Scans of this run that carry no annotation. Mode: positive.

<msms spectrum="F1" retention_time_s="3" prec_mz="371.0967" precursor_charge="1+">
<peak_mz>91.0567 149.0437 266.9973 268.9762 281.0468 285.0075 299.0585 339.0354 355.0668</peak_mz>
<h>16 3 5 11 2 100 6 3 39</h>
</msms>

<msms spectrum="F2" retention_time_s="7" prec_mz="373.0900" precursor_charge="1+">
<peak_mz>91.0568 102.0232 105.1260 111.0429 131.9321 169.0835 175.0889 187.0948 200.9209 235.2479 270.9739 283.2614 285.0076 286.0082 287.0043 355.2574 357.0645</peak_mz>
<h>15 3 4 13 3 5 3 36 4 4 6 9 22 13 100 4 45</h>
</msms>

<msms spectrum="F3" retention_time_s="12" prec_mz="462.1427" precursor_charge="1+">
<peak_mz>267.3235 325.9035 347.9131 355.3786 376.8759 385.8534 399.0888 416.0480 418.1132 419.2243 420.8745 427.0952 443.4328 444.2189 445.0905 445.7305 452.8376</peak_mz>
<h>2 2 3 2 3 3 4 2 2 3 8 2 3 23 100 6 2</h>
</msms>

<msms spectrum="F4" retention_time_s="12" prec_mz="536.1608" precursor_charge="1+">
<peak_mz>149.0436 167.0541 221.0826 223.0618 225.0411 239.0931 281.0490 299.0594 326.9630 341.0150 344.9734 359.0255 415.0331</peak_mz>
<h>42 14 10 8 3 5 64 100 4 7 24 16 35</h>
</msms>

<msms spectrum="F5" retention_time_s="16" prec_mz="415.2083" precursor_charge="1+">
<peak_mz>90.9993 119.0487 126.9725 133.0365 144.9744 151.0185 227.0805 247.0249 259.0870 277.0896 279.1352 295.0671 326.9140 397.1935 398.1389 406.3607</peak_mz>
<h>2 100 8 7 2 2 3 3 2 8 5 29 4 14 3 2</h>
</msms>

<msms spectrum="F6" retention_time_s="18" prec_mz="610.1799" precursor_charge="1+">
<peak_mz>91.0566 149.0435 167.0539 221.0823 225.0415 239.0927 281.0486 285.0074 299.0591 344.9734 355.0666 400.9816 415.0339 418.9916</peak_mz>
<h>4 15 4 27 3 15 13 37 19 5 100 10 8 7</h>
</msms>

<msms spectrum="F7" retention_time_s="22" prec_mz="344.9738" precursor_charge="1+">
<peak_mz>199.0195 213.1242 227.0872 230.9789 233.1412 242.1821 267.1201 279.1519 284.1932 285.1880 288.2716 289.1394 299.2936 301.0411 309.1204 313.2533 317.1656 326.1312 327.0781 328.2446 329.0531 335.7944</peak_mz>
<h>3 4 3 3 9 3 4 3 3 3 3 3 3 7 3 3 6 17 100 14 11 3</h>
</msms>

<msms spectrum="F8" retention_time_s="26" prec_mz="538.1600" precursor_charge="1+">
<peak_mz>149.0437 151.0407 167.0538 184.0713 221.0809 223.0640 225.0580 281.0486 282.0492 283.0462 299.0591 300.0596 301.0563 344.9742 345.9703 346.9710 361.0254 416.0331 417.0311 460.9462 521.9144 522.9146</peak_mz>
<h>70 15 23 8 10 9 8 53 26 50 92 46 100 13 8 31 15 12 59 15 28 8</h>
</msms>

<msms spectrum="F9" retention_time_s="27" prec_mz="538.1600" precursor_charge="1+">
<peak_mz>281.0121 283.0202 433.2747 476.1874 477.2139 493.2293 494.2046 501.6806 502.4629 503.2314 505.1004 510.1165 515.4766 519.3574 520.2847 521.1509 526.2945 527.1072 528.1287 528.9810 529.8461 532.1201</peak_mz>
<h>8 7 5 5 4 8 12 5 9 6 25 4 5 34 88 100 11 4 8 23 20 5</h>
</msms>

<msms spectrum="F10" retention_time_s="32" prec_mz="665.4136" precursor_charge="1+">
<peak_mz>594.6996 603.4363 605.3273 621.3431 624.5482 629.3857 630.3090 630.9794 635.2431 639.0699 643.0649 644.0690 645.0336 647.3741 648.3133 649.1842 652.3589 653.9819 655.0095 656.2410 657.0156 665.4073</peak_mz>
<h>7 8 10 14 8 12 14 10 7 6 5 6 14 88 39 13 12 100 7 20 56 74</h>
</msms>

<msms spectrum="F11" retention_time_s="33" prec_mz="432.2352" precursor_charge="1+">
<peak_mz>98.9834 133.0849 135.1155 177.1104 208.9506 209.9554 281.1990 298.2343 313.2327 344.0125 355.0971 361.0201 362.0235 371.2204 396.2242 408.8680 414.0774 414.2283 414.2614 415.1208 422.2085 432.2388</peak_mz>
<h>70 86 5 18 10 5 4 11 5 10 5 8 15 7 4 5 100 19 16 5 5 70</h>
</msms>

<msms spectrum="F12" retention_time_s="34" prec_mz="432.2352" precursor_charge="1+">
<peak_mz>208.8494 210.9025 318.9329 319.9290 320.9040 321.8980 322.8953 334.9235 341.9559 343.0121 344.0001 370.1921 372.1843 386.2236 387.2103 388.1579 390.8206 396.1854 397.1363 414.1810 415.2305 423.4314</peak_mz>
<h>2 2 4 3 22 4 18 3 6 3 5 3 3 3 2 7 3 5 7 55 100 8</h>
</msms>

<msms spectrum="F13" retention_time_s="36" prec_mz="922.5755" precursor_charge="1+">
<peak_mz>530.9151 839.2964 862.5153 869.4366 876.5720 878.4427 886.3446 887.3503 891.7568 892.5203 894.9564 900.5082 902.7921 904.4670 905.4904 907.2268 908.6008 909.9167 910.9033 913.0761 913.8099 915.0026</peak_mz>
<h>9 12 17 7 10 17 10 14 34 10 10 9 18 100 46 20 24 21 30 28 12 14</h>
</msms>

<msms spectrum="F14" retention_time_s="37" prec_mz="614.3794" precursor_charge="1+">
<peak_mz>355.0794 357.0324 358.0517 359.0355 501.2974 517.3453 529.9949 551.4944 553.5066 554.3817 561.3221 570.3609 571.3631 578.4189 579.3210 596.3302 597.3333 598.2070 601.6672 602.5502 605.0719 605.9945</peak_mz>
<h>6 15 9 9 5 5 6 5 5 6 8 10 7 12 18 100 85 7 14 7 27 72</h>
</msms>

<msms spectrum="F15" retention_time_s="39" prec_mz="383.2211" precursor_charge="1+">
<peak_mz>229.1290 245.1816 263.1151 269.1949 273.1276 309.3049 310.9443 321.1858 323.2007 324.2200 325.2706 337.3163 338.1932 339.0914 347.1331 355.1062 361.3969 365.1309 366.1351 373.9004 374.8077 383.2235</peak_mz>
<h>4 4 4 5 4 4 4 4 10 4 4 5 5 7 12 6 4 100 35 10 7 38</h>
</msms>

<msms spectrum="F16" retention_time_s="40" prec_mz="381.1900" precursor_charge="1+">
<peak_mz>109.0508 265.2481 281.2039 299.2954 301.1077 307.3669 319.1822 321.1762 322.0728 335.1108 337.1027 338.1470 339.2186 345.2030 346.1485 353.2914 362.4295 363.1960 364.1138 364.9542 371.9117 372.7961</peak_mz>
<h>4 5 4 3 3 6 4 9 3 6 10 3 5 9 5 9 11 100 20 6 10 6</h>
</msms>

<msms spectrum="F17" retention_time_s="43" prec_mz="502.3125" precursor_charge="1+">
<peak_mz>352.4119 361.2582 378.6849 403.0544 415.1887 441.2550 442.3490 458.3192 459.2989 466.0732 467.1398 471.7059 472.4738 474.3092 481.1090 484.2204 485.3219 486.2335 487.4066 493.1013 493.9587 495.0566</peak_mz>
<h>4 49 5 5 13 7 7 16 9 11 9 5 6 5 5 92 100 5 10 28 43 4</h>
</msms>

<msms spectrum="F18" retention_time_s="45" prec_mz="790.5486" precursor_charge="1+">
<peak_mz>591.4202 605.5992 729.4381 746.5679 754.3900 755.5346 761.0393 769.7018 772.3747 773.4141 774.1069 776.3269 782.0830</peak_mz>
<h>2 100 2 3 3 3 2 2 13 14 3 3 3</h>
</msms>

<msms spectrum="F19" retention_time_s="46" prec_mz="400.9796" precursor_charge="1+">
<peak_mz>201.1086 213.0357 227.1250 255.1616 283.3194 299.2657 300.1422 301.1973 327.0956 329.1542 341.1849 345.1900 355.3293 357.2458 365.2526 371.1760 382.3507 383.2062 384.0973 385.9886 391.8834 392.7955</peak_mz>
<h>9 7 5 6 8 11 21 17 5 13 8 6 9 8 8 5 22 100 22 12 11 11</h>
</msms>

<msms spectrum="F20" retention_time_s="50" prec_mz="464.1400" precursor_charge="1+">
<peak_mz>112.1223 123.0543 152.8922 235.1369 248.0044 258.9551 266.1398 274.2261 277.0159 322.1202 326.8558 348.1595 348.9672 404.9356 445.9998 452.5039</peak_mz>
<h>22 44 24 28 27 25 26 30 30 24 26 26 25 100 46 26</h>
</msms>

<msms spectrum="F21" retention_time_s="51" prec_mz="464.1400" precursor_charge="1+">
<peak_mz>171.1863 196.9616 199.1301 339.2986 377.2193 379.0773 390.2011 393.4529 402.2664 404.1864 420.2485 428.3334 429.2588 438.3292 442.4268 445.2713 446.1736 447.0753 448.9600 453.0334 455.3347 456.0522</peak_mz>
<h>4 7 6 4 5 5 6 5 4 9 10 10 17 4 8 16 100 100 4 5 30 9</h>
</msms>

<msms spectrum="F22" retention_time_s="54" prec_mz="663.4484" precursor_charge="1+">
<peak_mz>478.3021 507.3456 551.3712 563.4784 565.4404 571.0458 573.2658 580.9184 594.0595 607.4092 618.3233 619.4122 627.4650 628.2964 632.9889 635.3441 641.2473 645.3318 646.2763 649.0280 654.1968 655.0675</peak_mz>
<h>30 16 10 11 51 13 11 10 9 56 9 16 12 18 11 12 22 100 40 12 25 13</h>
</msms>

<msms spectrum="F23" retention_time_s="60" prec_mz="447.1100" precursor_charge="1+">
<peak_mz>307.1386 342.9601 401.1269 403.0210 416.1879 429.2020 430.1627 431.0872 432.2087 438.5065</peak_mz>
<h>2 5 3 6 3 28 10 100 3 5</h>
</msms>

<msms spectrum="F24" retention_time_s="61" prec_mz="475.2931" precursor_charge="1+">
<peak_mz>339.2327 363.1838 378.8529 385.8914 415.2625 416.1663 417.1057 419.1974 420.3516 431.3217 439.3019 440.3105 453.6596 457.1412 458.1948 463.8075 475.2860</peak_mz>
<h>3 13 4 3 4 19 2 100 3 5 3 3 2 32 9 3 20</h>
</msms>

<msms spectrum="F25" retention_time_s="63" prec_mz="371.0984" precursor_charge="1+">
<peak_mz>91.0567 133.0851 149.0434 266.9967 268.2607 268.9763 281.0474 285.0072 299.0594 355.0666</peak_mz>
<h>14 2 3 5 4 7 2 100 5 43</h>
</msms>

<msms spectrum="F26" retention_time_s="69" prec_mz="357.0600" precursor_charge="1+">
<peak_mz>91.0567 93.0532 108.0435 268.9937 270.9734 285.0072 286.0076 287.0043 341.0335 357.0641</peak_mz>
<h>17 4 11 5 7 25 19 100 3 85</h>
</msms>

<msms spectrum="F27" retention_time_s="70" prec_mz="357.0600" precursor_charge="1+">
<peak_mz>115.0833 227.1367 254.1600 257.1902 265.1585 267.0403 267.9607 269.0040 281.2318 287.1135 297.0446 311.1389 313.0571 315.1954 320.3461 321.2721 327.2151 329.2999 339.0335 340.1230 341.0259 347.9031</peak_mz>
<h>5 8 5 8 5 23 13 68 6 9 7 7 7 6 7 13 9 8 100 27 13 15</h>
</msms>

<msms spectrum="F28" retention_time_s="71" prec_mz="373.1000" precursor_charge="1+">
<peak_mz>91.0566 111.0428 122.1129 141.1255 169.0859 187.0950 194.8252 200.8284 273.2895 283.2613 285.0092 286.0082 287.0042 296.3104 330.8284 357.0641</peak_mz>
<h>12 12 4 4 8 24 4 5 5 9 20 9 100 5 5 48</h>
</msms>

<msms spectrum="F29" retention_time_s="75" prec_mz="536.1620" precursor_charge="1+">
<peak_mz>91.0568 149.0437 167.0542 221.0826 223.0621 225.0410 239.0930 281.0490 299.0594 326.9622 341.0148 344.9735 359.0257 415.0330 520.9131</peak_mz>
<h>2 40 14 10 9 3 6 63 100 3 9 26 14 31 9</h>
</msms>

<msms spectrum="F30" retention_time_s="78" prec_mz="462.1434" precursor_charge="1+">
<peak_mz>341.3875 345.3154 402.6662 403.6769 417.2804 418.2145 425.1667 427.2397 429.2919 431.2773 434.2596 444.1669 445.1057 446.1131 452.5253 453.5334</peak_mz>
<h>2 6 4 2 2 3 2 4 2 2 3 36 100 3 3 7</h>
</msms>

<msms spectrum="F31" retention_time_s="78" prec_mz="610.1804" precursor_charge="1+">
<peak_mz>91.0570 149.0435 167.0544 184.0715 221.0823 239.0927 281.0483 285.0074 299.0590 344.9748 355.0666 400.9808 415.0341 418.9896 425.3248</peak_mz>
<h>3 12 3 2 22 14 12 35 20 6 100 10 7 6 7</h>
</msms>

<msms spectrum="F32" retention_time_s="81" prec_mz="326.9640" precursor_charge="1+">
<peak_mz>133.1013 174.9520 177.1346 239.1366 250.9413 253.2635 267.1481 281.1272 283.1695 297.0869 308.2926 309.1684 310.0772</peak_mz>
<h>4 10 2 3 100 3 5 2 3 3 7 25 4</h>
</msms>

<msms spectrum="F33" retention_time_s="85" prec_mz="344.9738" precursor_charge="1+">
<peak_mz>213.1367 233.1497 283.2297 285.2960 299.1622 301.1766 303.1053 309.2316 313.2450 314.8830 317.0781 326.2027 327.1352 328.0995 328.9936</peak_mz>
<h>3 10 2 3 3 4 3 4 4 5 2 14 100 11 10</h>
</msms>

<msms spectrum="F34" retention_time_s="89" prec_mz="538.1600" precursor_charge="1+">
<peak_mz>149.0436 150.0423 151.0399 167.0542 221.0835 223.0639 281.0488 282.0489 283.0460 299.0591 300.0591 301.0566 344.9737 345.9726 346.9707 353.2684 361.0226 417.0312 460.9486 502.0497 521.9127 522.9090</peak_mz>
<h>63 9 19 21 8 8 58 22 52 87 35 100 15 11 26 12 23 53 15 10 30 26</h>
</msms>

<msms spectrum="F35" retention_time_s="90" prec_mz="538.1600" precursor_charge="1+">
<peak_mz>281.0307 282.0125 283.0138 339.2884 353.2289 433.2195 493.2833 505.0679 519.4453 520.3395 521.1097 522.0033 522.9681 528.7317</peak_mz>
<h>8 4 10 3 4 3 3 36 5 31 100 3 2 3</h>
</msms>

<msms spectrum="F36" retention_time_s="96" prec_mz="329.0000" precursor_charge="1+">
<peak_mz>135.0592 145.0599 171.1169 174.9593 176.9893 185.0959 187.2342 215.1044 229.0614 247.2713 250.9418 251.9696 252.9638 253.8903 255.1565 268.2196 269.1737 283.2461 287.1854 310.3211 311.1986 312.0969</peak_mz>
<h>3 3 4 10 6 4 3 4 4 3 42 3 100 3 3 3 4 3 3 6 56 7</h>
</msms>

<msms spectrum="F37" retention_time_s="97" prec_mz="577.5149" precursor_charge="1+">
<peak_mz>237.2017 239.2652 265.3176 321.3179 355.1086 473.1477 479.3807 533.2812 534.4400 535.1689 536.2059 540.4826 541.3571 554.9923 559.1667 560.2353 561.1793 565.7418 566.4908 567.5516 568.7456 569.5569</peak_mz>
<h>11 15 28 15 10 8 17 22 14 14 12 11 12 10 100 83 87 24 36 13 94 23</h>
</msms>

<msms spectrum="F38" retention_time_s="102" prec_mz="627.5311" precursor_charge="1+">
<peak_mz>269.1856 341.2551 342.3435 369.3055 372.1407 442.4355 458.9866 520.1583 529.2109 567.3743 583.3294 584.3115 591.5723 609.3093 610.2400 611.1462 612.5439 615.5579 616.4387 618.2816 619.1291 622.4147</peak_mz>
<h>8 100 4 4 3 10 3 4 3 3 4 6 6 30 31 6 3 43 5 8 8 3</h>
</msms>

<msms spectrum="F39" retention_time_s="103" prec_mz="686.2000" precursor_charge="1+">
<peak_mz>341.0381 343.0342 355.1491 357.0634 360.2866 429.0880 430.0458 431.0515 431.7742 588.5095 642.3001 645.3857 651.7292 659.5264 664.0995 666.2847 667.6160 668.4147 669.3580 674.2836 674.9885 676.9191</peak_mz>
<h>13 7 13 14 5 41 29 100 5 6 5 7 8 7 4 5 13 18 19 35 9 6</h>
</msms>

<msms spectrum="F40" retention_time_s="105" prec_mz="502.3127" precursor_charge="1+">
<peak_mz>119.0863 121.0274 133.0851 141.8963 266.9743 273.0504 361.2710 395.0700 409.1044 485.1046</peak_mz>
<h>34 100 36 29 35 27 88 50 38 55</h>
</msms>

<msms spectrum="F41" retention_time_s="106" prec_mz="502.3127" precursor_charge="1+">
<peak_mz>281.0892 327.2530 361.2286 384.1681 404.9513 415.1509 441.4996 442.4584 445.1058 457.3719 458.2875 459.3229 466.2427 467.1042 473.9872 479.9513 484.1923 485.2600 486.1497 493.1990 493.9633 497.0617</peak_mz>
<h>8 5 77 4 4 30 7 5 4 4 10 13 4 12 4 7 90 100 7 16 8 5</h>
</msms>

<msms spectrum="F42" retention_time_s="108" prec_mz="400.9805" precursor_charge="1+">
<peak_mz>199.0855 201.2014 269.0688 299.1625 300.1696 301.3107 311.2585 323.0430 327.1384 329.2424 341.1960 359.1805 365.2366 371.2260 372.9612 382.3467 383.1807 384.2686 386.0431 387.1777 391.9035 392.7953</peak_mz>
<h>13 19 8 19 56 23 10 9 6 14 12 7 19 7 7 16 100 34 28 9 13 17</h>
</msms>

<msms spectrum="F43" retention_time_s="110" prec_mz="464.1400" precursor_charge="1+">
<peak_mz>96.1105 99.0070 189.1225 297.2957 313.1946 404.9353</peak_mz>
<h>21 19 22 22 25 100</h>
</msms>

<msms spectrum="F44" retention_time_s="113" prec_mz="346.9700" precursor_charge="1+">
<peak_mz>99.0316 108.0435 109.0470 139.9259 152.1423 205.8598 207.9809 239.0796 254.0452 269.9755 311.0393 323.9591 327.7442 329.0482</peak_mz>
<h>2 100 5 3 3 2 3 3 5 7 6 2 3 36</h>
</msms>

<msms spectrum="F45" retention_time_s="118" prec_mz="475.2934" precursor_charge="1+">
<peak_mz>363.0986 378.9210 387.8285 415.0801 416.1867 419.2077 431.3070 433.4402 439.8477 446.8676 453.5060 455.7642 457.1916 458.1242 466.7450</peak_mz>
<h>16 4 2 5 20 100 4 2 4 3 2 2 25 6 3</h>
</msms>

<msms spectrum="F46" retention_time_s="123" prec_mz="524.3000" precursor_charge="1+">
<peak_mz>184.0374 339.2635 419.3120 437.3834 480.3276 481.2978 488.8464 505.2512 506.2876 507.2009 514.6571 515.5933</peak_mz>
<h>4 42 4 3 2 3 3 4 100 18 3 5</h>
</msms>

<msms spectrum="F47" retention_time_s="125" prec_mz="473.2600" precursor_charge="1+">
<peak_mz>137.0014 368.1647 399.1897 411.2395 413.2031 414.4186 416.2682 417.2268 427.3166 429.1453 431.1965 433.3906 437.1825 438.2906 441.3774 446.1876 452.4371 455.2012 456.2104 457.1982 464.3901 465.1201</peak_mz>
<h>6 8 7 10 28 5 11 23 6 20 42 7 9 6 8 6 13 100 57 8 23 6</h>
</msms>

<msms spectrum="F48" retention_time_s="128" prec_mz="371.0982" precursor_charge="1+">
<peak_mz>91.0567 149.0431 266.9968 268.9756 281.0490 285.0072 299.0590 355.0664</peak_mz>
<h>13 2 6 7 2 100 5 36</h>
</msms>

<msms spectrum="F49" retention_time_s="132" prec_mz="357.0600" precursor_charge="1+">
<peak_mz>91.0567 93.0535 108.0435 184.0719 268.9930 270.9722 285.0073 286.0075 287.0043 341.0329 357.0642</peak_mz>
<h>19 3 14 9 3 9 27 23 100 6 83</h>
</msms>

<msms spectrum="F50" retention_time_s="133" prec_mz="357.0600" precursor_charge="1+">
<peak_mz>245.1182 254.1327 259.0343 266.9936 267.9908 268.9819 281.2075 282.2103 283.2311 285.1477 286.0063 287.1741 293.1380 294.9932 297.1162 313.1501 315.0453 321.1816 322.0562 339.0618 340.0391 341.0290</peak_mz>
<h>5 3 8 20 6 31 3 4 4 10 3 7 5 5 5 20 5 8 3 100 16 8</h>
</msms>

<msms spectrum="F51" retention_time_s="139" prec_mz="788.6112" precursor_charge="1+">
<peak_mz>183.9850 185.0113 529.4813 589.4933 603.5624 690.4445 744.5158 767.9871 770.4911 771.4531 780.0493</peak_mz>
<h>100 2 2 3 50 3 3 2 18 13 3</h>
</msms>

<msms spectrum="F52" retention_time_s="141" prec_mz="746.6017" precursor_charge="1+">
<peak_mz>184.0302 491.2152 558.9498 561.4175 605.6139 648.6116 662.3429 685.3168 688.6343 690.4401 702.4993 703.4715 705.5300 710.4363 711.4030 728.3850 729.2907 730.2161 734.4991 737.7981 738.5672 740.4536</peak_mz>
<h>41 12 11 45 40 27 16 14 23 12 23 22 30 15 15 100 74 24 20 59 19 16</h>
</msms>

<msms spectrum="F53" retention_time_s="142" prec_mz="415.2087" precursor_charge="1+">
<peak_mz>91.0877 119.0310 126.9742 133.0707 247.0711 259.0640 277.1332 279.1147 295.0714 397.1464 398.0400</peak_mz>
<h>4 100 8 5 3 2 7 4 26 10 3</h>
</msms>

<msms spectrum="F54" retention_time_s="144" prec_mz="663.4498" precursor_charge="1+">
<peak_mz>184.1432 313.3740 341.3368 478.4456 489.2500 509.3283 547.3008 565.4487 600.2145 601.4092 603.3592 604.3270 607.4669 617.4960 619.3865 620.4805 627.0495 635.2021 645.4430 646.3687 654.2036 655.0367</peak_mz>
<h>8 13 8 26 9 11 10 64 9 13 12 9 100 16 11 24 16 9 78 44 32 11</h>
</msms>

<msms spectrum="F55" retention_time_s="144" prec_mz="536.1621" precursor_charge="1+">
<peak_mz>149.0436 167.0540 221.0827 223.0622 225.0404 239.0928 281.0488 299.0593 326.9625 341.0152 344.9732 359.0256 415.0329 520.9130</peak_mz>
<h>43 14 12 7 3 5 65 100 3 7 24 14 35 13</h>
</msms>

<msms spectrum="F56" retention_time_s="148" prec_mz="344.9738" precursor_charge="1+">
<peak_mz>226.2537 233.0756 285.2152 288.3455 299.2438 301.1250 302.1792 309.1660 313.2990 314.8518 317.0446 326.2753 327.1607 328.1891 328.9613</peak_mz>
<h>2 7 3 4 3 5 2 3 5 9 3 18 100 6 18</h>
</msms>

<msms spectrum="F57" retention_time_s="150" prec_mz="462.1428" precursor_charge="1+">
<peak_mz>402.1643 403.0007 417.1939 418.2075 426.2122 427.3703 443.3654 444.2323 445.0955 452.4032 453.2986</peak_mz>
<h>3 2 5 6 4 4 7 23 100 3 7</h>
</msms>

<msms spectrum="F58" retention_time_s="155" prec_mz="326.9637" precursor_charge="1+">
<peak_mz>95.0846 98.9834 120.0462 133.0845 153.0690 174.9908 233.0341 251.0440 280.8091 285.0071 308.0617 311.9378 326.9604</peak_mz>
<h>2 56 2 2 3 15 4 2 3 3 3 3 100</h>
</msms>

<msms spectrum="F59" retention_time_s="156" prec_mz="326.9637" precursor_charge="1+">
<peak_mz>133.0883 174.9843 239.0533 250.9371 253.1015 265.1429 267.1676 283.2589 291.1580 296.9327 308.1659 309.1681 310.1653 317.9611</peak_mz>
<h>6 10 3 100 2 2 4 3 3 2 6 23 3 3</h>
</msms>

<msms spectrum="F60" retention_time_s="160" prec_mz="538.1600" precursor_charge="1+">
<peak_mz>281.0207 282.0780 283.0432 339.3209 353.2546 433.2813 505.1077 519.4208 520.1520 521.1309 529.1177 529.9342 538.1635</peak_mz>
<h>7 4 8 2 3 6 30 7 41 100 2 3 6</h>
</msms>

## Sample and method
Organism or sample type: Homo sapiens
Instrument: LTQ Orbitrap Velos
Preparation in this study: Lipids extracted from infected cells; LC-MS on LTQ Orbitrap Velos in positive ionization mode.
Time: 24 h post-infection
Strain: 2B4
Material: cells
Treatment: mock infection
Dose: MOI 5
Method: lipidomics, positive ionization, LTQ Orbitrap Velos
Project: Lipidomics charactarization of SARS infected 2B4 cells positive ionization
